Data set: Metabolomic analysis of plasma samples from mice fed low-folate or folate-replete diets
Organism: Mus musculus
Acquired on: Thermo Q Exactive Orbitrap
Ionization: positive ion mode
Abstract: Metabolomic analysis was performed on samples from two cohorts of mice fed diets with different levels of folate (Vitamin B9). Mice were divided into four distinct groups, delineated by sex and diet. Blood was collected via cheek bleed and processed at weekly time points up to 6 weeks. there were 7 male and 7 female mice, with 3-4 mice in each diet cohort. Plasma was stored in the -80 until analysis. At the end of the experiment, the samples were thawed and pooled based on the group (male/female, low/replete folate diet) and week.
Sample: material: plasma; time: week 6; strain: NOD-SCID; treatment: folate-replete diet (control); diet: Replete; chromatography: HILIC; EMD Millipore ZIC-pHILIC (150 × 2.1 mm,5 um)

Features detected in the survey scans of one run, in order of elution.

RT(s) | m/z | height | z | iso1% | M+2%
1093 | 650.786 | 9.3e4 | - | - | -
1093 | 597.805 | 8.7e4 | - | - | -
1095 | 364.900 | 6.6e5 | - | - | -
1095 | 430.872 | 5.0e5 | - | - | -
1095 | 470.864 | 3.4e5 | - | - | -
1095 | 536.837 | 3.1e5 | - | - | -
1095 | 514.854 | 7.3e4 | - | - | -
1095 | 145.986 | 7.0e4 | - | - | -
1095 | 554.872 | 6.9e4 | - | - | -
1096 | 192.965 | 5.9e5 | - | - | -
1096 | 228.007 | 4.1e5 | - | - | -
1096 | 152.972 | 3.2e5 | - | - | -
1096 | 158.154 | 2.0e5 | - | - | -
1096 | 642.800 | 1.9e5 | - | - | -
1096 | 576.828 | 1.3e5 | - | - | -
1096 | 212.084 | 1.2e5 | - | - | -
1096 | 208.155 | 1.1e5 | - | - | -
1096 | 732.793 | 9.3e4 | - | - | -
1096 | 492.873 | 9.1e4 | - | - | -
1096 | 598.836 | 8.4e4 | - | - | -
1096 | 236.954 | 7.7e4 | - | - | -
1096 | 576.855 | 7.0e4 | - | - | -
1097 | 218.944 | 1.6e5 | - | - | -
1097 | 454.891 | 1.4e5 | - | - | -
1097 | 748.763 | 9.3e4 | - | - | -
1097 | 323.907 | 8.5e4 | - | - | -
1098 | 250.892 | 7.0e5 | - | - | -
1098 | 308.934 | 2.1e5 | - | - | -
1098 | 182.949 | 1.1e5 | - | - | -
1098 | 620.818 | 9.1e4 | - | - | -
1098 | 334.874 | 7.4e4 | - | - | -
1098 | 272.033 | 6.9e4 | - | - | -
1098 | 560.855 | 6.9e4 | - | - | -
1099 | 242.963 | 3.9e5 | - | - | -
1099 | 348.927 | 2.5e5 | - | - | -
1099 | 414.898 | 2.2e5 | - | - | -
1099 | 111.979 | 1.6e5 | - | - | -
1099 | 520.863 | 1.4e5 | - | - | -
1099 | 626.827 | 9.1e4 | - | - | -
1101 | 396.848 | 2.9e5 | - | - | -
